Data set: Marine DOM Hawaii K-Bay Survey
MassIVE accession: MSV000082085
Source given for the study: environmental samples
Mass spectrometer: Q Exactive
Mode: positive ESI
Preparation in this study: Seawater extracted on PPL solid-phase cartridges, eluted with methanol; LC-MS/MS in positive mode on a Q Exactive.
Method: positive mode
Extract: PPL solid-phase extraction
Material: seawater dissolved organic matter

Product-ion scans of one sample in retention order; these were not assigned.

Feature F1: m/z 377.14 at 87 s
mass	RelativeIntensity
95.0494	3
99.0437	4
110.0602	5
111.0438	3
124.0760	3
125.0598	3
137.0594	3
138.0544	3
149.0584	3
153.0546	4
168.0652	4
188.0717	3
231.0834	4
233.0815	3
271.1061	3
279.0854	3
289.1180	3
297.0945	5
307.0810	3
317.1099	3
325.0904	5
332.1190	4
343.0991	4
345.1085	3
359.1208	4
360.1135	9
360.1544	6
377.1404	100

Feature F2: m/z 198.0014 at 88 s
mass	RelativeIntensity
78.9971	3
97.0077	9
100.0758	6
106.9920	27
125.0026	60
126.9553	3
135.0804	2
138.0550	2
138.0915	2
139.0386	3
139.0750	2
140.0704	3
154.0862	3
156.9749	8
158.0030	31
166.0860	6
174.9850	100
175.9845	6
176.0134	18
179.9898	4
181.0981	2
198.0010	34

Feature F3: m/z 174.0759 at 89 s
mass	RelativeIntensity
82.0291	2
85.0284	2
85.0649	2
86.0601	11
87.0440	2
88.0757	7
96.0444	16
97.0285	3
98.0600	3
100.0393	36
114.0549	16
115.0391	3
118.0496	2
126.9556	7
128.0706	59
129.0742	5
132.0655	100
133.0689	7
133.9498	2
142.0499	29
143.0531	2
144.9665	4
156.0656	19
174.0760	9

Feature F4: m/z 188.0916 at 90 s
mass	RelativeIntensity
82.0290	3
82.0653	4
83.0493	9
84.0446	13
85.0285	2
86.0602	16
96.0444	13
97.0285	4
98.0600	4
110.0601	7
111.0441	20
114.0550	33
115.0583	2
124.0756	2
126.0550	11
128.0706	100
129.0545	6
129.0742	8
142.0502	3
146.0812	61
147.0845	6
152.0707	3
156.0656	30
157.0689	3
170.0813	14
188.0924	13

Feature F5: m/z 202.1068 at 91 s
mass	RelativeIntensity
75.0443	42
82.0655	13
83.0493	30
84.0446	100
85.0287	14
86.0602	16
87.0443	7
97.0077	6
97.0651	12
98.0602	20
99.0442	40
100.0756	6
110.0602	19
111.0442	35
112.0757	7
115.0753	6
124.0754	22
125.0596	25
126.0550	30
128.0705	40
140.0709	16
142.0865	38
143.0705	14
152.0707	14
170.0815	15
184.0970	18
184.9693	14
202.1071	54

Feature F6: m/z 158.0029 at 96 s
mass	RelativeIntensity
78.9972	11
88.9685	5
90.9477	6
97.0076	43
106.9919	46
107.9504	4
114.9715	3
125.0025	100
125.9609	6
128.9507	26
135.9453	13
146.9613	18
153.9559	10

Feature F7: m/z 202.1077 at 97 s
mass	RelativeIntensity
75.0443	62
82.0654	9
83.0493	37
84.0445	100
85.0285	25
86.0601	28
86.0964	19
95.0491	8
97.0648	22
98.0600	29
99.0440	57
100.0754	16
110.0600	39
111.0442	38
124.0754	20
125.0597	39
126.0552	55
128.0704	59
140.0701	33
142.0865	56
143.0703	20
152.0702	18
154.0863	18
170.0810	26
184.0969	24
184.9691	25
186.1125	16
202.1069	89

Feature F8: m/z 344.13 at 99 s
mass	RelativeIntensity
89.0597	49
109.0647	16
110.0604	15
111.0440	15
133.0859	21
161.0599	13
165.0547	13
177.0912	18
189.0908	13
203.0704	17
217.0867	21
219.1012	19
235.0963	20
245.0814	16
245.1161	15
263.0916	14
264.0885	15
280.0826	21
281.1030	20
291.0868	34
291.1189	28
309.0960	39
310.0934	48
326.0877	37
326.1256	16
327.1086	45
328.1031	38
344.1271	100

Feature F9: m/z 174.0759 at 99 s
mass	RelativeIntensity
82.0288	2
85.0284	3
85.0648	3
86.0602	17
88.0758	8
96.0443	22
98.0601	5
100.0393	14
114.0550	23
126.9554	6
127.0391	3
128.0706	100
129.0741	9
132.0655	67
133.0686	6
133.9497	3
142.0498	19
144.9660	3
156.0656	27
157.0688	4
174.0759	13

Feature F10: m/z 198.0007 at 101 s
mass	RelativeIntensity
78.9970	3
93.0697	2
97.0078	9
100.0756	7
106.9919	26
112.0754	2
125.0025	60
126.9551	3
135.0800	3
138.0909	2
139.0383	3
139.0750	2
140.0707	4
153.0542	2
154.0860	3
156.9750	8
158.0029	32
166.0863	8
174.9850	100
175.9844	8
176.0132	18
179.9902	4
180.1017	2
181.0975	3
198.0010	35

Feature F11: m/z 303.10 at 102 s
mass	RelativeIntensity
109.0644	2
111.0439	3
113.0599	3
124.0756	2
128.0706	4
131.0853	2
143.0859	2
151.0750	2
161.0960	2
167.0822	3
170.0810	2
177.0543	3
179.0699	2
181.0866	2
188.0711	2
195.0650	3
226.8933	7
269.0649	4
269.1021	3
287.0762	2
287.1115	3
303.1033	100

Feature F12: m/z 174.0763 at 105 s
mass	RelativeIntensity
82.0288	4
85.0286	3
86.0601	16
88.0758	11
96.0444	20
98.0601	4
100.0393	14
114.0550	17
115.0389	3
126.9555	5
128.0706	100
129.0742	8
132.0655	65
133.0689	5
133.9499	3
142.0498	15
144.9658	4
151.9610	3
156.0656	27
174.0760	11
